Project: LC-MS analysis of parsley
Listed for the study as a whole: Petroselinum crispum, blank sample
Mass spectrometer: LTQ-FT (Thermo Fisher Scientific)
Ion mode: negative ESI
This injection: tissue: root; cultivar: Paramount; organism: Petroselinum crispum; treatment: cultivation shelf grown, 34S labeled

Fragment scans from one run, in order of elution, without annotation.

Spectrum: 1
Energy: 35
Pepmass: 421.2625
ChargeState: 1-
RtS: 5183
mz: [357.2513, 374.9962, 403.1433, 339.2807, 325.2633, 377.2571, 393.4415, 341.3024, 406.3581, 333.3271, 405.4727, 272.9015, 375.7810, 345.1428]
intensity: [100, 56, 31, 29, 27, 21, 12, 6, 4, 4, 4, 4, 3, 3]

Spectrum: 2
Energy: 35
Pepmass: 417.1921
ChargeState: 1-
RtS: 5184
mz: [399.2007, 269.2484, 299.1805, 339.2313, 373.2269, 297.2904, 313.2487, 357.1262, 371.0484, 355.2894, 310.7371, 185.0037, 400.1364, 285.1194, 325.3663, 327.2708, 323.1942, 266.1444, 385.4183, 290.2641, 326.2133, 329.1677, 295.2442, 330.2655, 343.1755, 317.0983, 353.2505, 265.0837]
intensity: [100, 72, 63, 31, 27, 23, 21, 19, 12, 12, 9, 9, 9, 8, 7, 7, 7, 6, 6, 5, 5, 5, 5, 4, 4, 4, 4, 4]

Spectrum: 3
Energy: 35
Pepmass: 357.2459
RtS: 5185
mz: [339.3448, 313.1710, 323.3487, 285.2387, 341.2005, 297.3264, 243.1599, 299.2697, 214.7633, 315.3503, 272.9760, 229.1105, 257.2173, 201.1173, 185.1281, 295.2933, 187.1265, 213.1753]
intensity: [100, 15, 12, 11, 10, 7, 6, 4, 4, 4, 4, 4, 4, 4, 3, 3, 3, 3]

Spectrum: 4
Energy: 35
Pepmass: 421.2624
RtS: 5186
mz: [357.3091, 325.3264, 374.9560, 339.3669, 377.3333, 403.1915, 321.2231, 389.1219, 341.3700, 343.2869, 245.1509, 406.1561, 353.0051, 405.0330, 243.2838, 387.4401, 360.9703]
intensity: [100, 65, 35, 28, 24, 22, 13, 8, 6, 6, 6, 5, 4, 4, 3, 3, 3]

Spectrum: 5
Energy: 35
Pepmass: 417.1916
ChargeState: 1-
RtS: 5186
mz: [299.2100, 399.1014, 269.2379, 373.1808, 357.3611, 297.2862, 355.3715, 313.2444, 343.0730, 371.4585, 301.3376, 317.2317, 400.6568, 243.2585, 389.3004, 295.1156, 164.9312, 335.9224, 241.2646, 341.3386, 245.1343, 163.1859, 185.0064, 397.2026]
intensity: [100, 63, 56, 32, 22, 21, 18, 18, 11, 8, 7, 6, 5, 5, 5, 5, 4, 4, 3, 3, 3, 3, 3, 3]

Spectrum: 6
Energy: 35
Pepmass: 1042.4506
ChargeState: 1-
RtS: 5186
mz: [800.2231, 542.3065, 506.2659, 784.4420, 504.3796, 541.4360, 488.2876, 783.8218, 413.3857, 722.1597, 422.0986, 548.4352, 704.3585, 803.3938, 969.8057, 1024.3025, 940.3679, 958.0593, 983.3911, 756.4744, 430.7615, 842.5391, 362.2653, 472.2911, 747.8960, 943.9724]
intensity: [100, 83, 40, 37, 21, 21, 17, 17, 16, 15, 14, 14, 11, 11, 11, 10, 9, 8, 8, 7, 7, 6, 5, 5, 4, 3]

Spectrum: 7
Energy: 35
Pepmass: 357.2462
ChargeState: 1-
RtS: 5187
mz: [339.2998, 313.2019, 285.3569, 341.3298, 323.3628, 215.0372, 299.3069, 271.2349, 257.2490, 297.1858, 243.2596, 229.1663, 329.2305, 311.1400, 185.0701]
intensity: [100, 18, 15, 13, 11, 8, 7, 6, 6, 5, 5, 5, 5, 3, 3]

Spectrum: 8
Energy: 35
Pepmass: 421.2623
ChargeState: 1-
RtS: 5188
mz: [357.3586, 403.4239, 339.2109, 325.3725, 374.8788, 377.1686, 255.0412, 343.3306, 391.4175, 341.3285, 269.1004, 385.2224, 323.0216, 389.6508, 298.2039, 363.1131, 279.2445, 263.2519, 185.0228, 237.0369, 245.2275, 388.1101, 229.1521, 273.3257, 405.1826]
intensity: [100, 64, 50, 39, 35, 17, 10, 9, 9, 8, 8, 7, 7, 5, 5, 5, 4, 4, 4, 4, 4, 4, 4, 4, 3]

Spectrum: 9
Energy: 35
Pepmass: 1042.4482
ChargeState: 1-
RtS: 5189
mz: [784.2615, 782.2979, 800.4603, 998.6825, 542.1890, 506.3257, 746.2272, 1024.0999, 778.1353, 1006.0217, 548.7678, 467.2009, 741.1674, 524.2556, 955.3247, 416.2147, 775.6013, 619.5416, 740.1732, 863.3560, 1013.0020, 419.4294, 788.4484, 581.4030, 756.5131, 467.9675, 941.3724, 914.5762]
intensity: [100, 48, 32, 28, 27, 17, 17, 15, 14, 13, 11, 11, 10, 9, 9, 8, 8, 8, 7, 6, 5, 4, 4, 4, 4, 4, 4, 4]

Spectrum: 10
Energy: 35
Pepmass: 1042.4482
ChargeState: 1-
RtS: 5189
mz: [785.3138, 541.8571, 801.4917, 723.6329, 525.3618, 623.5865, 568.8329, 543.2578, 506.2627, 818.4425, 952.2520, 997.7443, 765.8066, 784.4704, 444.2675, 1007.3640, 971.2860, 647.0874, 741.6714, 377.2928, 713.7142, 507.5056, 712.6208, 981.6124, 535.6530, 1025.1558, 436.3737, 740.3831]
intensity: [100, 65, 49, 33, 26, 26, 25, 23, 21, 20, 20, 19, 18, 16, 16, 15, 15, 14, 13, 11, 11, 10, 10, 9, 8, 8, 7, 7]

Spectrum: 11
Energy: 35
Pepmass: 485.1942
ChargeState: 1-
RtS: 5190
mz: [417.2413, 399.4615, 467.4391, 355.2073, 299.3041, 441.1906, 469.4113, 175.0710, 339.1957, 325.2776, 357.0679, 280.2751, 438.8701, 429.3126, 470.5545, 341.2445, 311.0863, 421.7232, 448.9830, 423.2272, 372.0928, 373.3667, 398.8490, 301.2533, 313.3673, 327.2188, 428.3756, 176.9943]
intensity: [100, 55, 54, 51, 49, 49, 45, 38, 34, 29, 24, 21, 20, 19, 18, 16, 16, 16, 16, 15, 15, 15, 14, 13, 13, 13, 12, 12]

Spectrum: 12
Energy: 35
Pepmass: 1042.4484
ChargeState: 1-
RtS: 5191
mz: [800.4248, 784.4670, 998.2255, 542.1705, 524.2086, 756.4966, 488.0934, 506.2497, 740.3921, 782.3895, 1024.3699, 883.8479, 970.3665, 431.2307, 1023.3284, 783.5464, 912.1610, 730.4580, 905.5847, 766.3217, 736.3287, 928.5179, 898.9961, 840.5443, 917.7563, 944.9238, 755.3155, 764.1935]
intensity: [100, 63, 53, 43, 41, 31, 29, 22, 21, 19, 19, 15, 11, 10, 10, 9, 9, 9, 9, 8, 8, 7, 6, 6, 6, 6, 5, 5]
